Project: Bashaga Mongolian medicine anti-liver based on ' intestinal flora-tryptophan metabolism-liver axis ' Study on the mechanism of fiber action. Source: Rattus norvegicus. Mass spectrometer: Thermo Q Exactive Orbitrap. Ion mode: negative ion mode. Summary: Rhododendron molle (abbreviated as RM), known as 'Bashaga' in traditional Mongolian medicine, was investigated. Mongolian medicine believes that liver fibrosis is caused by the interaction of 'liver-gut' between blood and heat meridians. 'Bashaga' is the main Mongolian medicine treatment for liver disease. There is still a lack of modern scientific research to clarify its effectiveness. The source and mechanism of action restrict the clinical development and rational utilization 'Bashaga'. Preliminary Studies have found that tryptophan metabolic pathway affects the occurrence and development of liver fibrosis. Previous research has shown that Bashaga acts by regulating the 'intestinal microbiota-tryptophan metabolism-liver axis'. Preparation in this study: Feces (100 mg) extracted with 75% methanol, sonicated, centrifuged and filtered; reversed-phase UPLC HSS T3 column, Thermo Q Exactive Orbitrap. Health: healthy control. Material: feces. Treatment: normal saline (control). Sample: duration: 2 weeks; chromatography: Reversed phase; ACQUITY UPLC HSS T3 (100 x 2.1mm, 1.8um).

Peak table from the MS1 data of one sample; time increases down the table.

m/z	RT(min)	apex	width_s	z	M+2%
133.013	1.37	7.5e4	8	-	-
191.019	1.37	6.4e4	8	-	-
375.060	1.37	6.0e4	8	-	-
233.078	1.41	3.6e5	10	-	-
467.971	1.41	3.5e5	6	-	-
160.061	1.41	2.0e5	19	-	-
169.017	1.41	2.0e5	15	-	-
426.125	1.41	1.8e5	8	-	-
247.962	1.41	1.6e5	15	-	-
171.946	1.41	1.4e5	19	-	-
255.018	1.41	1.4e5	17	-	-
260.089	1.41	1.4e5	17	-	-
264.072	1.41	1.3e5	15	-	-
424.110	1.41	6.6e4	10	-	-
300.039	1.44	3.8e5	12	-	-
415.109	1.44	3.6e5	8	-	-
455.102	1.44	3.5e5	10	-	-
498.114	1.44	3.2e5	6	-	-
188.997	1.44	2.7e5	8	-	-
429.997	1.44	2.5e5	10	-	-
544.073	1.44	2.4e5	8	-	-
132.867	1.44	2.2e5	19	-	-
721.201	1.44	2.1e5	10	-	-
395.051	1.44	1.8e5	10	-	-
173.056	1.44	1.7e5	17	-	-
427.018	1.44	1.6e5	10	-	-
407.096	1.44	1.4e5	8	-	-
134.864	1.44	1.3e5	25	-	-
482.021	1.44	1.3e5	8	-	-
246.109	1.44	1.1e5	13	-	-
116.930	1.44	7.4e4	23	-	-
389.168	1.44	4.9e4	13	-	-
181.017	1.47	4.2e5	15	-	-
266.088	1.47	4.0e5	17	-	-
457.120	1.47	3.5e5	13	-	-
323.099	1.47	3.1e5	10	-	-
267.072	1.47	2.8e5	13	-	-
748.137	1.47	2.3e5	8	-	-
425.071	1.47	2.3e5	8	-	-
339.094	1.47	2.1e5	10	-	-
115.039	1.47	1.9e5	13	-	-
125.023	1.47	1.9e5	15	-	-
501.194	1.47	1.7e5	8	-	-
501.146	1.47	1.4e5	13	-	-
309.083	1.47	1.4e5	10	-	-
409.096	1.47	1.2e5	8	-	-
222.007	1.47	1.1e5	10	-	-
556.074	1.47	1.1e5	15	-	-
315.078	1.47	1.0e5	19	-	-
418.112	1.47	9.5e4	12	-	-
433.120	1.47	8.9e4	10	-	-
301.104	1.51	4.3e5	13	-	-
486.032	1.51	4.3e5	13	-	-
443.141	1.51	4.3e5	13	-	-
551.173	1.51	4.3e5	11	-	-
237.061	1.51	4.2e5	17	-	-
481.168	1.51	3.9e5	6	-	-
335.092	1.51	3.8e5	9	-	-
327.093	1.51	3.6e5	15	-	-
207.050	1.51	3.5e5	8	-	-
489.147	1.51	3.5e5	9	-	-
223.082	1.51	3.4e5	9	-	-
473.151	1.51	3.1e5	11	-	-
282.029	1.51	3.0e5	15	-	-
681.209	1.51	3.0e5	11	-	-
247.093	1.51	2.9e5	9	-	-
679.193	1.51	2.6e5	6	-	-
220.039	1.51	2.5e5	9	-	-
741.232	1.51	2.4e5	6	-	-
203.067	1.51	2.3e5	21	-	-
701.192	1.51	2.3e5	17	-	-
265.056	1.51	2.2e5	10	-	-
602.079	1.51	2.1e5	13	-	-
253.002	1.51	2.1e5	8	-	-
706.126	1.51	2.1e5	8	-	-
225.099	1.51	2.1e5	9	-	-
899.192	1.51	2.1e5	6	-	-
325.078	1.51	2.0e5	13	-	-
251.077	1.51	2.0e5	11	-	-
563.183	1.51	2.0e5	6	-	-
204.051	1.51	2.0e5	8	-	-
603.086	1.51	1.9e5	11	-	-
428.141	1.51	1.9e5	11	-	-
284.045	1.51	1.8e5	15	-	-
783.150	1.51	1.8e5	11	-	-
210.007	1.51	1.7e5	8	-	-
828.270	1.51	1.7e5	9	-	-
155.045	1.51	1.6e5	9	-	-
129.018	1.51	1.5e5	23	-	-
617.155	1.51	1.5e5	13	-	-
191.055	1.51	1.5e5	19	-	-
167.001	1.51	1.5e5	10	-	-
219.051	1.51	1.5e5	9	-	-
197.021	1.51	1.4e5	11	-	-
482.037	1.51	1.4e5	13	-	-
303.120	1.51	1.4e5	9	-	-
224.023	1.51	1.4e5	11	-	-
989.319	1.51	1.3e5	9	-	-
234.062	1.51	1.2e5	15	-	-
635.204	1.51	1.2e5	9	-	-
254.034	1.51	1.2e5	6	-	-
413.130	1.51	1.1e5	13	-	-
170.045	1.51	1.1e5	12	-	-
351.057	1.51	1.1e5	8	-	-
454.005	1.51	1.1e5	17	-	-
275.089	1.51	1.1e5	8	-	-
223.108	1.51	1.1e5	9	-	-
239.023	1.51	1.1e5	17	-	-
591.087	1.51	1.1e5	11	-	-
159.029	1.51	1.1e5	11	-	-
142.050	1.51	1.0e5	8	-	-
257.034	1.51	1.0e5	17	-	-
648.204	1.51	1.0e5	9	-	-
180.041	1.51	1.0e5	13	-	-
231.098	1.51	9.9e4	15	-	-
152.011	1.51	9.8e4	11	-	-
194.012	1.51	9.6e4	10	-	-
509.128	1.51	9.5e4	11	-	-
297.083	1.51	8.4e4	10	-	-
648.083	1.51	8.3e4	13	-	-
371.120	1.51	8.2e4	11	-	-
619.103	1.51	8.1e4	11	-	-
439.039	1.51	7.9e4	11	-	-
117.018	1.51	7.8e4	11	-	-
457.017	1.51	7.7e4	15	-	-
289.054	1.51	7.3e4	10	-	-
233.066	1.51	7.3e4	10	-	-
237.007	1.51	7.2e4	6	-	-
411.023	1.51	7.0e4	15	-	-
382.136	1.51	6.6e4	11	-	-
262.093	1.51	5.9e4	13	-	-
303.131	1.51	5.3e4	11	-	-
485.152	1.54	4.0e5	13	1	-
459.136	1.54	3.8e5	11	1	-
483.136	1.54	3.6e5	11	1	-
728.210	1.54	3.6e5	11	-	-
338.110	1.54	3.4e5	13	-	-
238.129	1.54	3.1e5	11	-	-
445.132	1.54	2.3e5	13	-	-
174.076	1.54	1.9e5	11	-	-
262.057	1.54	1.8e5	11	-	-
173.092	1.54	1.8e5	11	-	-
285.022	1.54	1.7e5	9	-	-
476.126	1.54	1.7e5	13	-	-
253.093	1.54	1.6e5	11	-	-
344.084	1.54	1.6e5	11	-	-
299.098	1.54	1.5e5	11	-	-
159.077	1.54	1.5e5	13	-	-
187.108	1.54	1.5e5	11	-	-
211.028	1.54	1.3e5	17	-	-
244.094	1.54	1.3e5	9	-	-
171.040	1.54	1.3e5	9	-	-
337.078	1.54	1.3e5	13	-	-
458.024	1.54	1.2e5	17	-	-
306.113	1.54	1.1e5	9	-	-
318.131	1.54	1.1e5	9	-	-
283.103	1.54	1.1e5	11	-	-
306.083	1.54	9.6e4	13	-	-
243.098	1.54	8.8e4	9	-	-
292.104	1.54	8.5e4	11	-	-
605.193	1.54	8.2e4	15	-	-
193.017	1.54	8.1e4	11	-	-
174.040	1.54	8.1e4	13	-	-
461.152	1.54	7.8e4	9	-	-
503.022	1.54	7.0e4	11	-	-
426.135	1.54	6.4e4	11	-	-
472.139	1.54	5.7e4	9	-	-
289.105	1.54	4.5e4	9	-	-
429.125	1.58	2.2e5	15	-	-
366.104	1.58	5.9e4	11	-	-
442.103	1.58	5.2e4	11	-	-
187.860	1.62	2.0e5	15	-	-
591.178	1.62	1.5e5	13	-	-
189.857	1.62	1.4e5	27	-	-
301.905	1.62	1.2e5	9	-	-
216.876	1.62	1.1e5	9	-	-
303.903	1.62	8.9e4	9	-	-
257.819	1.62	8.3e4	19	-	-
620.076	1.62	7.0e4	11	-	-
336.987	1.62	6.5e4	11	-	-
239.077	1.62	4.0e4	17	-	-
241.899	1.65	4.3e5	31	-	-
214.880	1.65	3.7e5	31	-	-
168.886	1.65	1.3e5	31	-	-
186.897	1.65	8.8e4	33	-	-
328.924	1.65	7.2e4	11	-	-
255.822	1.65	6.3e4	49	-	-
170.883	1.65	5.0e4	15	-	-
303.921	1.65	4.7e4	11	-	-
261.978	1.65	3.9e4	15	-	-
175.968	1.65	3.4e4	27	-	-
235.918	1.65	2.7e4	11	-	-
204.931	1.65	2.3e4	25	-	-
188.894	1.65	2.3e4	27	-	-
209.949	1.69	2.7e5	29	1	-
191.946	1.69	1.5e5	36	-	-
287.926	1.69	1.2e5	15	-	-
289.923	1.69	8.1e4	15	-	-
158.978	1.69	7.1e4	31	-	-
157.900	1.69	5.8e4	7	-	-
